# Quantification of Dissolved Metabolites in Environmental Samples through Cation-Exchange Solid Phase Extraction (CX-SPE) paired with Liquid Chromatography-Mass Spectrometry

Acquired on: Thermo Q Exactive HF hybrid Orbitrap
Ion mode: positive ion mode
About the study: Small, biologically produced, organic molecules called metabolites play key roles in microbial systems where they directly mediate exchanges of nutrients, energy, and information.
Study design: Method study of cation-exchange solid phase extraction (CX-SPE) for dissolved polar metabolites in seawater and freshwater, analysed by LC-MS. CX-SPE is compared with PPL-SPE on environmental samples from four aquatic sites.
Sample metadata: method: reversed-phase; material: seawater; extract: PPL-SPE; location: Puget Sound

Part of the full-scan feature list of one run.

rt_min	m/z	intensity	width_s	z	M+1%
3.06	222.553	6.6e4	5	-	-
3.06	273.133	2.0e5	5	-	-
3.06	255.123	1.3e5	11	-	-
3.06	173.081	8.9e4	7	-	-
3.07	311.089	1.1e5	5	-	-
3.07	197.071	9.8e4	4	-	-
3.08	332.207	4.6e5	5	1	17
3.08	304.176	2.5e5	5	-	-
3.08	309.131	1.2e5	4	-	-
3.09	123.081	4.3e5	5	1	11
3.09	218.139	1.6e5	7	-	-
3.10	176.128	4.9e5	4	1	9
3.10	200.201	1.3e5	8	-	-
3.10	160.568	9.0e4	7	-	-
3.10	226.083	6.9e4	6	-	-
3.10	140.055	5.1e5	4	-	-
3.10	238.075	3.8e5	5	1	14
3.10	145.076	3.2e5	366	-	-
3.10	128.547	3.0e5	5	-	-
3.10	254.048	1.2e5	5	-	-
3.10	215.059	1.1e5	5	-	-
3.10	287.149	1.0e5	5	-	-
3.11	93.070	1.8e5	5	-	-
3.11	137.552	1.1e5	7	-	-
3.12	119.086	1.5e5	6	-	-
3.12	137.096	3.5e5	6	1	10
3.12	143.107	1.8e5	5	-	-
3.12	222.553	6.8e4	17	-	-
3.13	201.112	4.3e5	5	1	13
3.13	149.552	8.7e4	6	-	-
3.14	181.086	1.4e5	10	-	-
3.14	149.060	1.3e5	9	-	-
3.14	224.098	7.5e4	5	-	-
3.15	274.201	1.2e5	5	-	-
3.15	262.165	8.0e4	7	-	-
3.15	99.014	7.0e4	11	-	-
3.15	161.060	7.8e4	8	-	-
3.16	147.044	1.7e5	5	-	-
3.16	230.139	1.1e5	7	-	-
3.17	232.191	1.2e5	5	-	-
3.17	151.112	1.0e5	7	-	-
3.17	209.117	6.8e4	19	-	-
3.18	258.170	1.5e5	7	-	-
3.18	187.133	7.3e4	6	-	-
3.19	273.133	2.2e5	4	1	18
3.19	110.522	1.2e5	8	-	-
3.19	197.071	7.0e4	4	-	-
3.19	311.089	1.0e5	5	-	-
3.20	173.081	6.5e4	4	-	-
3.20	110.522	1.0e5	2	-	-
3.21	120.056	2.1e5	4	-	-
3.21	283.118	6.8e4	121	-	-
3.22	213.925	8.7e4	13	-	-
3.23	136.076	8.4e4	6	-	-
3.23	129.052	1.6e5	194	-	-
3.24	110.522	9.2e4	1	-	-
3.24	209.079	4.3e5	4	1	13
3.24	151.075	2.2e5	5	-	-
3.24	266.070	6.9e4	4	-	-
3.25	105.070	2.1e5	5	-	-
3.25	154.052	1.1e5	4	-	-
3.27	302.196	1.4e5	6	-	-
3.27	306.228	1.2e5	5	-	-
3.28	232.120	8.7e4	87	-	-
3.29	105.030	3.2e5	4	-	-
3.29	161.092	2.8e5	4	-	-
3.29	252.144	2.5e5	4	-	-
3.29	183.074	1.9e5	5	-	-
3.29	280.176	1.6e5	4	-	-
3.29	257.099	1.6e5	4	-	-
3.29	274.202	1.1e5	5	-	-
3.29	139.092	7.4e4	4	-	-
3.30	110.522	1.2e5	1	-	-
3.30	265.105	2.0e5	6	-	-
3.30	243.123	1.2e5	6	-	-
3.31	223.097	7.1e4	7	-	-
3.31	180.102	9.1e4	4	-	-
3.32	290.196	9.5e4	9	-	-
3.32	164.144	1.7e5	6	-	-
3.33	333.210	9.0e4	4	-	-
3.34	207.102	3.5e5	5	-	-
3.34	225.112	2.2e5	7	-	-
3.34	304.176	2.1e5	5	-	-
3.35	309.131	8.8e4	4	-	-
3.36	135.097	1.0e5	5	-	-
3.36	149.060	9.1e4	6	-	-
3.37	99.014	7.2e4	4	-	-
3.37	173.117	6.6e4	5	-	-
3.38	213.924	8.9e4	6	-	-
3.38	209.118	8.8e4	13	-	-
3.40	110.522	1.2e5	5	-	-
3.40	390.249	7.1e4	4	-	-
3.40	172.133	6.8e4	4	-	-
3.41	227.128	1.6e5	7	-	-
3.42	142.123	4.1e5	5	1	10
3.43	125.096	2.1e5	7	-	-
3.43	234.134	1.2e5	4	-	-
3.43	181.086	1.2e5	7	-	-
3.43	239.089	6.8e4	4	-	-
3.44	262.165	9.3e4	5	-	-
3.44	255.944	9.3e4	160	-	-
3.44	223.097	7.3e4	8	-	-
3.45	173.081	7.5e4	7	-	-
3.45	340.197	6.5e4	4	-	-
3.45	157.047	1.6e5	137	-	-
3.46	190.050	6.5e4	5	-	-
3.46	183.102	4.7e5	5	1	10
3.46	155.107	2.9e5	5	1	12
3.47	246.170	1.8e5	7	-	-
3.47	223.094	1.3e5	4	-	-
3.47	201.112	1.2e5	13	-	-
3.47	161.060	6.4e4	7	-	-
3.48	99.532	2.8e5	191	-	-
3.49	358.244	1.8e5	6	1	18
3.49	257.102	6.5e4	6	-	-
3.49	185.117	8.3e4	3	-	-
3.50	342.213	1.1e5	4	-	-
3.51	204.123	1.6e5	4	-	-
3.51	225.112	1.7e5	6	-	-
3.51	185.117	9.0e4	3	-	-
3.52	143.107	1.3e5	6	-	-
3.52	302.160	1.3e5	7	-	-
3.52	110.522	1.2e5	3	-	-
3.53	163.039	1.4e5	5	-	-
3.54	260.150	3.4e5	5	-	-
3.54	265.105	1.3e5	6	-	-
3.54	390.249	1.0e5	5	-	-
3.55	296.243	2.4e5	8	-	-
3.55	129.091	6.6e4	17	-	-
3.56	148.052	2.7e5	3	-	-
3.56	175.097	2.5e5	4	-	-
3.56	136.544	7.3e4	3	-	-
3.56	157.086	3.6e5	4	-	-
3.56	207.044	1.2e5	4	-	-
3.56	168.565	1.0e5	6	-	-
3.57	254.070	2.7e5	3	-	-
3.57	197.079	1.1e5	4	-	-
3.57	270.043	7.6e4	4	-	-
3.57	334.186	1.6e5	6	-	-
3.57	248.150	9.7e4	12	-	-
3.58	260.186	4.8e5	4	1	12
3.58	232.155	3.9e5	4	1	12
3.58	179.107	1.8e5	5	-	-
3.58	276.181	1.3e5	13	-	-
3.58	306.155	8.4e4	6	-	-
3.58	276.144	6.5e4	7	-	-
3.59	195.102	1.5e5	9	-	-
3.59	215.128	1.0e5	5	-	-
3.59	160.568	8.2e4	3	-	-
3.60	258.170	3.1e5	8	-	-
3.60	230.139	2.8e5	8	-	-
3.60	179.064	2.0e5	7	-	-
3.60	237.110	9.4e4	4	-	-
3.60	171.993	1.7e5	313	-	-
3.60	149.060	9.7e4	6	-	-
3.63	102.533	8.3e4	14	-	-
3.63	415.254	3.5e5	5	1	22
3.64	460.312	4.9e5	5	-	-
3.64	438.240	1.1e5	6	-	-
3.64	453.210	8.7e4	6	-	-
3.64	262.129	9.4e4	5	-	-
3.65	236.149	3.1e5	4	1	13
3.65	219.123	2.7e5	4	-	-
3.65	360.202	1.3e5	17	-	-
3.66	241.105	5.0e5	3	1	11
3.66	185.117	2.2e5	5	-	-
3.66	139.112	1.5e5	6	-	-
3.66	461.316	9.0e4	5	-	-
3.66	230.175	1.3e5	4	-	-
3.66	332.171	8.7e4	42	-	-
3.66	202.144	7.2e4	5	-	-
3.66	155.994	6.9e4	17	-	-
3.69	110.522	1.6e5	6	-	-
3.70	273.133	1.5e5	5	-	-
3.70	218.139	9.4e4	8	-	-
3.71	295.115	2.6e5	4	1	13
3.71	279.171	1.6e5	4	1	18
3.71	429.234	1.1e5	4	-	-
3.71	246.170	1.4e5	16	-	-
3.71	474.292	1.3e5	4	-	-
3.72	110.522	1.5e5	5	-	-
3.72	451.216	9.4e4	5	-	-
3.72	169.057	8.7e4	4	-	-
3.73	155.070	2.8e5	5	-	-
3.73	111.044	1.6e5	5	-	-
3.73	250.180	7.2e4	4	-	-
3.73	197.081	6.5e4	5	-	-
3.74	232.155	1.9e5	8	-	-
3.75	216.096	2.7e5	71	-	-
3.75	167.549	1.9e5	249	-	-
3.75	188.564	3.5e5	17	-	-
3.75	187.097	2.0e5	6	-	-
3.75	204.123	1.6e5	6	-	-
3.75	248.149	6.5e4	4	-	-
3.76	250.129	1.0e5	4	-	-
3.76	276.181	9.9e4	4	-	-
3.77	92.523	8.7e4	39	-	-
3.78	302.197	1.5e5	23	-	-
3.78	191.107	7.2e4	10	-	-
3.79	91.028	1.3e5	79	-	-
3.79	267.121	8.0e4	5	-	-
3.79	139.076	2.2e5	9	-	-
3.79	181.122	1.4e5	5	-	-
3.79	209.118	1.3e5	5	-	-
3.79	133.101	9.8e4	9	-	-
3.80	227.128	1.8e5	4	-	-
3.80	460.240	1.5e5	3	-	-
3.80	245.139	1.0e5	4	-	-
3.80	188.564	2.8e5	4	-	-
3.80	300.181	2.4e5	5	1	16
3.80	255.123	2.2e5	4	-	-
3.80	232.191	1.6e5	5	-	-
3.80	110.522	1.3e5	1	-	-
3.80	187.133	8.9e4	6	-	-
3.81	169.086	3.8e5	6	1	9
3.81	314.197	1.1e5	4	-	-
3.82	151.112	1.2e5	9	-	-
3.82	402.176	6.9e4	94	-	-
3.83	141.051	1.8e5	285	-	-
3.83	213.092	7.0e4	3	-	-
3.84	199.097	1.7e5	5	-	-
3.84	231.123	1.6e5	4	-	-
3.84	331.175	1.3e5	5	-	-
3.84	181.086	1.2e5	8	-	-
3.85	348.202	2.9e5	4	1	19
3.85	244.155	1.5e5	4	-	-
3.85	362.124	6.5e4	3	-	-
3.85	221.079	9.4e4	4	-	-
3.86	159.065	1.7e5	4	-	-
3.86	353.157	1.5e5	4	-	-
3.86	241.068	8.3e4	3	-	-
3.86	236.113	2.6e5	4	-	-
3.86	252.144	6.9e4	4	-	-
3.87	172.133	1.1e5	7	-	-
3.87	264.145	8.8e4	4	-	-
3.88	183.078	3.5e5	4	-	-
3.89	149.096	1.3e5	6	-	-
3.89	170.118	4.9e5	3	1	11
3.89	188.128	3.2e5	4	-	-
3.89	210.110	1.3e5	3	-	-
3.89	98.985	1.3e5	5	-	-
3.89	124.112	9.1e4	3	-	-
3.90	233.186	2.2e5	3	-	-
3.90	142.123	1.9e5	4	-	-
3.90	286.165	1.7e5	5	-	-
3.90	258.134	9.4e4	5	-	-
3.90	230.175	4.7e5	4	1	16
3.90	202.144	3.6e5	4	-	-
3.90	207.099	1.3e5	4	-	-
3.90	260.186	1.2e5	4	-	-
3.91	146.060	2.6e5	4	-	-
3.91	274.202	1.5e5	7	-	-
3.91	211.133	1.1e5	7	-	-
3.91	185.117	4.9e5	5	1	11
3.91	237.110	7.1e4	4	-	-
3.92	201.112	1.3e5	9	-	-
3.92	223.097	6.6e4	17	-	-
3.93	110.522	1.5e5	2	-	-
3.93	364.233	1.2e5	3	-	-
3.93	213.112	1.3e5	5	-	-
3.93	383.134	8.3e4	187	-	-
3.95	258.170	1.9e5	4	-	-
3.96	110.522	1.8e5	2	-	-
3.96	230.139	9.8e4	4	-	-
3.96	162.055	9.0e4	5	-	-
3.98	390.249	1.3e5	5	-	-
3.98	362.218	7.8e4	18	-	-
3.99	207.159	7.3e4	4	-	-
3.99	218.139	9.7e4	4	-	-
3.99	139.039	6.5e4	5	-	-
4.00	137.060	1.4e5	6	-	-
4.00	225.110	1.0e5	3	-	-
4.01	248.186	1.4e5	4	-	-
4.02	255.123	2.4e5	7	-	-
4.02	376.233	3.3e5	3	1	17
4.02	279.171	1.8e5	4	1	20
4.03	306.155	8.8e4	6	-	-
4.03	334.186	8.4e4	6	-	-
4.04	205.084	1.4e5	4	-	-
4.04	212.119	9.5e4	4	-	-
4.04	178.159	8.6e4	10	-	-
4.04	110.522	1.7e5	4	-	-
4.04	228.160	1.4e5	4	-	-
4.05	264.196	7.8e4	4	-	-
4.06	290.233	1.3e5	3	-	-
4.06	209.154	1.3e5	4	-	-
4.07	241.107	1.0e5	12	-	-
4.08	109.102	3.1e5	8	-	-
4.08	127.112	8.8e4	5	-	-
4.09	169.086	3.5e5	8	-	-
4.09	225.112	7.6e4	12	-	-
4.10	276.181	9.1e4	5	-	-
4.10	291.134	6.7e4	5	-	-
4.10	346.223	2.0e5	6	-	-
4.11	227.164	6.7e4	6	-	-
4.11	197.117	3.5e5	5	1	16
4.11	364.233	1.5e5	9	-	-
4.11	101.060	9.6e4	8	-	-
4.11	407.225	8.7e4	4	-	-
4.12	402.270	2.4e5	5	1	20
4.12	235.154	1.1e5	6	-	-
4.12	225.112	1.0e5	9	-	-
4.12	207.102	6.8e4	10	-	-
4.12	280.212	1.4e5	6	-	-
4.13	218.139	2.9e5	4	-	-
4.13	223.094	2.7e5	3	-	-
4.13	181.122	2.5e5	4	-	-
4.13	257.136	1.4e5	6	-	-
4.13	272.186	1.3e5	11	-	-
4.13	314.196	1.1e5	5	-	-
4.13	244.155	1.0e5	6	-	-
4.13	137.096	2.9e5	5	-	-
4.13	244.191	8.7e4	4	-	-
4.13	161.060	8.0e4	5	-	-
4.13	384.166	7.0e4	43	-	-
4.13	295.118	6.8e4	76	-	-
4.14	119.086	2.4e5	4	-	-
4.15	301.126	2.4e5	3	-	-
4.15	324.202	1.6e5	3	-	-
4.15	182.027	9.4e4	4	-	-
4.15	481.263	4.6e5	4	1	19
4.15	116.002	3.9e5	355	-	-
4.15	199.988	3.4e5	356	-	-
4.15	459.281	3.4e5	3	1	20
4.15	504.339	3.1e5	4	1	26
4.15	362.181	7.5e4	34	-	-
4.16	246.134	3.4e5	4	1	12
4.16	274.165	4.4e5	4	1	16
4.16	229.107	2.0e5	4	-	-
4.16	386.239	1.8e5	3	-	-
4.17	390.213	8.6e4	17	-	-
4.19	110.522	1.8e5	4	-	-
4.21	272.149	3.1e5	7	1	15
4.22	300.181	4.7e5	7	1	15
4.22	518.318	9.3e4	3	-	-
4.22	473.260	8.1e4	2	-	-
4.22	495.242	7.1e4	4	-	-
4.22	169.977	1.2e5	363	-	-
4.22	241.144	1.1e5	4	-	-
4.22	291.134	6.6e4	4	-	-
4.23	252.080	4.4e5	3	2	19
4.23	231.567	2.7e5	3	-	-
4.23	382.150	2.7e5	3	-	-
4.23	179.107	1.7e5	7	-	-
4.23	405.135	1.7e5	3	-	-
4.23	467.106	6.9e4	2	-	-
4.24	153.055	3.5e5	4	-	-
4.25	248.149	6.9e4	5	-	-
4.25	262.202	8.1e4	3	-	-
4.26	260.186	2.3e5	6	-	-
4.26	376.197	7.3e4	43	-	-
4.26	199.133	9.3e4	7	-	-
4.27	237.110	9.3e4	5	-	-
4.28	195.102	1.4e5	5	-	-
4.28	305.118	8.6e4	3	-	-
4.28	264.091	2.0e5	4	-	-
4.29	185.117	4.8e5	5	-	-
4.29	139.112	4.1e5	4	1	9
4.29	235.076	3.7e5	4	1	9
4.29	121.102	2.9e5	4	-	-
4.29	276.181	2.3e5	3	-	-
4.29	107.086	2.1e5	4	-	-
4.29	115.076	1.8e5	4	-	-
4.29	276.102	6.8e4	3	-	-
4.29	173.576	9.5e4	4	-	-
4.29	212.060	6.8e4	3	-	-
4.30	153.062	1.3e5	4	-	-
4.30	504.266	1.2e5	3	-	-
4.30	347.124	7.6e4	2	-	-
4.30	195.102	1.2e5	2	-	-
4.30	244.191	1.1e5	4	-	-
4.31	227.983	6.9e4	212	-	-
4.31	316.212	1.5e5	12	-	-
4.32	256.015	7.2e4	3	-	-
4.32	144.982	4.5e5	4	-	-
4.32	146.980	2.0e5	3	-	-
4.34	110.522	2.0e5	2	-	-
4.35	290.196	1.1e5	8	-	-
4.35	412.161	6.6e4	98	-	-
4.36	202.180	8.4e4	4	-	-
4.36	127.112	6.7e4	6	-	-
4.37	109.102	3.3e5	8	-	-
4.37	157.122	2.9e5	4	-	-
4.37	207.088	2.2e5	3	-	-
4.38	288.181	2.6e5	6	1	16
4.38	206.082	1.5e5	3	-	-
4.38	246.134	1.5e5	4	-	-
4.38	352.151	9.9e4	3	-	-
4.38	211.097	8.4e4	8	-	-
4.38	344.255	7.9e4	3	-	-
4.38	335.124	4.4e5	3	1	17
4.38	110.522	1.7e5	4	-	-
4.38	142.086	1.3e5	2	-	-
4.39	248.579	8.0e4	2	-	-
4.39	228.066	7.0e4	1	-	-
4.41	284.186	6.7e4	6	-	-
4.41	262.201	6.6e4	4	-	-
4.41	306.155	6.4e4	3	-	-
4.41	215.128	1.0e5	4	-	-
4.42	356.171	7.0e4	119	-	-
